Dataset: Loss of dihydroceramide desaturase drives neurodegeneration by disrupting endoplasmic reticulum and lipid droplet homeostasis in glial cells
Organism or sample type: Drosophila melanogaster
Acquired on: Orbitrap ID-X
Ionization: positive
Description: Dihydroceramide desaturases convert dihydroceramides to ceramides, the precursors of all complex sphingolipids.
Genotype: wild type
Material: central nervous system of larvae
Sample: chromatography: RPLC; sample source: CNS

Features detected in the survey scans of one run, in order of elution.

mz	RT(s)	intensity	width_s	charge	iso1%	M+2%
1420.074	1016	4.6e4	3	1	101	-
210.134	1016	1.4e5	40	-	-	-
804.622	1016	1.3e5	9	-	-	-
887.721	1016	9.8e4	7	-	-	-
1108.269	1016	7.9e4	3	-	-	-
1496.001	1016	5.3e4	6	-	-	-
1466.034	1016	5.3e4	2	-	-	-
786.635	1017	1.1e5	5	1	57	-
770.606	1017	3.2e5	7	1	57	18
895.505	1017	1.1e5	9	1	23	-
777.593	1017	7.8e4	6	-	-	-
786.643	1017	1.5e5	7	1	42	-
1477.025	1017	6.8e4	5	1	87	-
786.513	1017	6.3e4	7	-	-	-
825.560	1017	6.2e4	5	-	-	-
1478.113	1018	1.9e5	4	1	71	-
717.525	1018	7.5e4	6	-	-	-
762.575	1018	3.0e5	5	1	47	-
791.627	1018	2.8e5	5	1	38	-
756.553	1018	2.5e5	5	1	36	-
812.616	1018	2.3e5	6	1	46	-
785.587	1018	1.9e5	7	-	-	-
1436.568	1018	1.5e5	5	1	52	-
738.013	1018	1.3e5	5	-	-	-
1469.037	1018	1.3e5	5	-	-	-
1474.017	1018	1.1e5	6	1	81	-
777.611	1018	1.0e5	4	-	-	-
1455.042	1018	9.9e4	4	2	132	-
308.295	1018	6.5e4	4	-	-	-
532.411	1018	6.2e4	9	-	-	-
1172.800	1018	6.0e4	3	-	-	-
876.532	1018	4.9e4	7	-	-	-
833.673	1019	9.6e4	6	1	59	-
1470.544	1019	7.7e4	4	-	-	-
802.490	1019	3.0e5	9	1	52	-
894.502	1019	2.9e5	9	-	-	-
1447.056	1019	2.1e5	4	2	180	-
1448.561	1019	1.7e5	5	2	100	-
1107.267	1019	9.4e4	4	2	137	-
1466.033	1019	8.9e4	3	2	193	-
665.583	1019	6.7e4	7	-	-	-
1457.047	1019	6.3e4	4	-	-	-
772.612	1019	6.0e4	3	-	-	-
576.465	1019	5.7e4	11	-	-	-
731.543	1019	5.5e4	4	-	-	-
1118.759	1019	4.6e4	4	-	-	-
1448.060	1019	2.6e5	6	1	67	-
1096.275	1019	1.9e5	5	2	107	-
737.511	1019	1.3e5	6	1	65	-
1110.779	1019	4.3e4	5	-	-	-
1469.540	1020	1.3e5	6	-	-	-
1477.524	1020	7.5e4	6	-	-	-
520.436	1020	5.4e4	14	-	-	-
719.600	1020	5.3e4	5	-	-	-
638.608	1020	4.9e4	4	-	-	-
1222.845	1020	4.8e4	4	-	-	-
1480.529	1020	4.7e4	3	-	-	-
1470.042	1020	1.1e5	6	1	36	-
763.505	1021	2.5e5	11	1	36	-
1480.032	1021	1.9e5	8	1	94	51
733.557	1021	1.6e5	7	-	-	-
1467.034	1021	1.3e5	6	-	-	-
1467.535	1021	9.7e4	6	-	-	-
718.479	1021	8.0e4	2	-	-	-
548.467	1021	6.7e4	9	-	-	-
784.585	1021	3.1e5	14	-	-	-
824.472	1021	1.2e5	10	1	38	-
602.514	1021	1.1e5	5	-	-	-
760.463	1021	5.1e4	6	-	-	-
1198.757	1021	5.1e4	2	-	-	-
574.483	1022	9.8e4	5	-	-	-
819.481	1022	7.0e4	11	-	-	-
702.492	1022	6.7e4	4	2	85	-
685.481	1022	4.6e4	4	-	-	-
917.487	1022	8.1e4	4	-	-	-
825.498	1022	8.9e4	5	1	34	-
778.476	1022	8.6e4	8	1	38	-
561.449	1022	6.9e4	6	1	48	-
718.575	1023	2.0e5	2	-	-	-
830.489	1023	7.0e4	6	-	-	-
603.517	1023	5.0e4	4	-	-	-
1471.556	1023	4.9e4	2	2	133	-
670.510	1023	1.3e5	5	-	-	-
847.479	1023	9.3e4	4	1	49	-
938.465	1023	5.7e4	4	1	54	-
556.494	1023	5.2e4	3	-	-	-
743.541	1023	5.2e4	3	-	-	-
798.645	1024	2.9e5	5	1	56	16
748.645	1024	1.9e5	5	1	64	18
531.408	1024	1.8e5	3	-	-	-
816.574	1024	1.5e5	6	1	44	-
720.613	1024	9.9e4	4	1	50	-
575.486	1024	4.4e4	5	-	-	-
669.506	1024	3.0e5	5	-	-	-
1484.064	1024	2.5e5	4	1	104	49
1484.563	1024	5.5e4	2	-	-	-
1098.801	1025	6.9e4	7	1	72	-
705.578	1025	6.7e4	6	1	44	-
1497.573	1025	8.0e4	3	1	59	-
780.574	1025	5.1e4	6	-	-	-
1486.582	1026	5.7e4	2	2	107	-
706.538	1026	5.4e4	11	-	-	-
1498.075	1026	4.6e4	3	2	102	-
790.614	1026	1.8e5	6	-	-	-
744.604	1026	1.5e5	6	1	35	-
921.521	1026	8.4e4	7	-	-	-
1122.793	1026	5.7e4	4	1	25	-
666.639	1026	2.6e5	11	1	39	-
847.680	1026	1.3e5	6	-	-	-
769.544	1026	1.1e5	13	-	-	-
1136.301	1026	1.0e5	5	-	-	-
1499.085	1026	9.2e4	3	-	-	-
744.615	1026	9.1e4	4	-	-	-
1070.770	1026	5.6e4	8	1	96	-
805.624	1026	5.2e4	3	-	-	-
749.569	1026	4.6e4	4	-	-	-
1493.115	1026	4.5e4	4	-	-	-
1150.301	1026	4.3e4	7	-	-	-
802.607	1027	1.1e5	5	1	49	-
1136.801	1027	4.7e4	5	-	-	-
783.512	1027	1.5e5	5	1	29	-
789.594	1027	8.9e4	4	1	24	-
812.528	1027	4.4e4	7	-	-	-
745.589	1028	1.5e5	5	-	-	-
745.596	1028	1.3e5	5	-	-	-
686.629	1028	1.2e5	10	-	-	-
943.502	1028	8.5e4	10	-	-	-
763.527	1028	7.0e4	6	2	109	-
1135.299	1028	5.7e4	6	2	209	-
1146.290	1028	5.3e4	4	2	133	-
1470.088	1028	4.3e4	4	1	92	-
536.165	1028	3.2e5	6	1	31	24
828.506	1028	2.9e5	7	1	45	11
920.517	1028	1.8e5	8	-	-	-
1499.590	1028	1.1e5	4	-	-	-
605.541	1028	1.1e5	5	1	21	-
773.661	1028	9.7e4	5	1	55	-
710.593	1028	5.5e4	5	1	55	-
818.477	1028	5.0e4	9	-	-	-
593.442	1028	4.3e4	2	-	-	-
782.509	1028	2.7e5	6	-	-	-
788.590	1028	1.9e5	4	-	-	-
833.664	1028	1.5e5	6	-	-	-
748.565	1028	1.5e5	7	-	-	-
817.642	1028	1.3e5	6	1	61	-
859.689	1028	4.5e4	6	-	-	-
728.603	1029	2.7e5	4	1	53	-
750.585	1029	1.3e5	5	-	-	-
850.488	1029	1.3e5	12	1	51	-
431.384	1029	9.3e4	29	-	-	-
790.524	1029	9.3e4	11	-	-	-
856.505	1029	7.8e4	11	-	-	-
804.490	1030	9.3e4	17	-	-	-
751.588	1030	6.2e4	5	-	-	-
687.632	1030	6.2e4	8	-	-	-
965.484	1030	4.5e4	7	-	-	-
696.650	1030	5.4e4	10	1	63	-
942.499	1031	1.6e5	10	-	-	-
867.478	1031	5.3e4	8	-	-	-
964.481	1031	9.4e4	6	-	-	-
587.464	1032	2.0e5	5	1	35	-
873.495	1032	1.4e5	6	1	54	16
851.513	1032	9.2e4	10	1	46	-
986.462	1032	6.8e4	5	-	-	-
805.494	1032	5.4e4	12	-	-	-
958.467	1032	5.1e4	7	-	-	-
220.935	1032	4.9e4	5	-	-	-
610.540	1032	7.1e4	4	1	45	-
582.509	1033	2.1e5	10	-	-	-
1124.976	1033	1.3e5	5	1	88	32
611.608	1033	1.2e5	5	1	39	-
583.577	1034	2.8e5	5	1	35	8
1098.012	1034	1.6e5	4	1	64	-
502.498	1035	1.2e5	5	1	47	-
1492.101	1035	5.1e4	5	2	111	-
776.607	1035	4.5e4	6	-	-	-
576.475	1035	1.1e5	6	1	42	-
1494.583	1035	1.2e5	5	-	-	-
1491.587	1035	7.1e4	4	1	80	-
745.517	1035	7.0e4	4	-	-	-
1076.030	1035	6.8e4	4	1	63	26
755.529	1035	6.1e4	4	1	61	-
1266.069	1035	5.4e4	4	-	-	-
1128.306	1035	5.1e4	4	-	-	-
1446.088	1035	4.8e4	8	1	84	-
722.505	1035	4.4e4	5	-	-	-
1494.084	1036	3.3e5	6	1	120	-
756.553	1036	1.5e5	6	-	-	-
742.538	1036	7.1e4	9	1	36	-
802.607	1036	5.2e4	5	-	-	-
904.522	1036	8.7e4	8	-	-	-
788.590	1036	7.8e4	6	-	-	-
1483.090	1036	7.3e4	2	2	149	-
1495.588	1036	7.2e4	4	2	223	-
1127.803	1036	4.7e4	4	-	-	-
1120.307	1036	4.4e4	6	-	-	-
691.575	1037	2.5e5	5	-	-	-
766.513	1037	1.8e5	3	1	42	-
775.604	1037	1.8e5	7	-	-	-
744.585	1037	1.4e5	5	-	-	-
